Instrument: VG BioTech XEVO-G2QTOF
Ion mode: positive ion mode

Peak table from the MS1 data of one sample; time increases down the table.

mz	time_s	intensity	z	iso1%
1258.348	307	8.0e2	-	-
1258.375	307	7.6e2	-	-
468.243	307	7.0e2	-	-
1279.490	307	1.3e3	1	50
191.147	307	1.1e3	-	-
614.199	307	7.6e2	-	-
1244.425	308	5.6e2	-	-
528.188	308	6.4e2	-	-
1257.345	308	1.1e3	-	-
625.171	308	9.7e2	-	-
1244.395	308	5.9e2	-	-
191.145	308	7.6e2	-	-
648.163	308	5.6e2	-	-
625.160	309	1.1e3	-	-
1258.396	309	4.6e2	-	-
630.181	309	4.9e2	-	-
307.263	309	5.6e2	-	-
614.188	309	4.5e2	-	-
482.186	309	6.7e2	-	-
562.410	309	5.1e2	-	-
1017.357	309	5.5e2	-	-
590.138	310	5.6e2	-	-
482.192	310	7.0e2	-	-
219.173	310	5.6e2	-	-
492.174	310	1.4e3	-	-
608.147	310	1.3e3	-	-
589.153	310	8.0e2	-	-
207.065	310	5.2e2	-	-
649.179	310	1.0e3	-	-
177.054	311	9.7e2	-	-
219.175	311	4.3e2	-	-
627.273	311	5.7e2	-	-
642.183	311	4.9e2	-	-
663.111	311	4.3e2	-	-
708.227	311	7.4e2	-	-
1257.374	311	5.3e2	-	-
618.275	311	6.1e2	-	-
537.211	311	5.4e2	-	-
111.020	311	6.1e2	-	-
618.263	312	6.5e2	-	-
239.128	312	1.1e3	-	-
201.163	312	6.7e2	-	-
158.961	312	5.4e2	-	-
630.271	313	6.2e2	-	-
723.353	314	1.4e3	-	-
529.213	314	5.2e2	-	-
305.246	314	4.7e2	-	-
247.167	314	4.7e2	-	-
625.162	314	5.7e2	-	-
481.191	314	4.5e2	-	-
706.217	314	1.0e3	-	-
645.260	314	9.2e2	-	-
611.176	315	8.5e2	-	-
642.193	315	5.0e2	-	-
648.253	315	4.3e2	-	-
233.192	315	5.2e2	-	-
135.116	315	5.0e2	-	-
632.204	315	1.2e3	-	-
608.164	315	9.6e2	-	-
1117.333	315	6.0e2	-	-
594.157	315	8.4e2	-	-
762.250	315	7.8e2	1	34
1139.380	315	6.7e2	-	-
645.252	315	6.4e2	-	-
636.317	315	7.8e2	-	-
723.357	315	5.4e2	-	-
608.153	315	1.2e3	-	-
495.204	315	4.4e2	-	-
305.249	315	7.6e2	-	-
466.188	315	5.0e2	-	-
691.226	316	1.1e3	1	37
762.261	316	1.1e3	-	-
466.206	316	6.7e2	-	-
1119.339	316	6.5e2	-	-
1118.340	316	4.9e2	-	-
201.166	316	4.6e2	-	-
207.065	316	8.4e2	-	-
475.171	316	5.4e2	-	-
495.197	316	5.1e2	-	-
637.333	316	4.3e2	1	29
612.167	316	4.4e2	-	-
597.193	316	1.0e3	-	-
1140.395	316	5.0e2	-	-
608.138	316	4.4e2	-	-
594.158	317	1.4e3	1	26
646.246	317	9.0e2	-	-
1039.403	317	7.5e2	1	47
691.216	317	6.0e2	-	-
269.224	317	5.8e2	-	-
662.235	317	5.7e2	-	-
287.230	317	4.3e2	-	-
269.233	317	5.3e2	-	-
466.190	317	1.0e3	-	-
177.053	317	9.8e2	-	-
287.236	317	5.3e2	-	-
1218.327	317	9.9e2	-	-
1119.330	317	9.6e2	-	-
597.200	317	9.5e2	-	-
632.181	317	6.3e2	-	-
1218.293	317	5.7e2	1	69
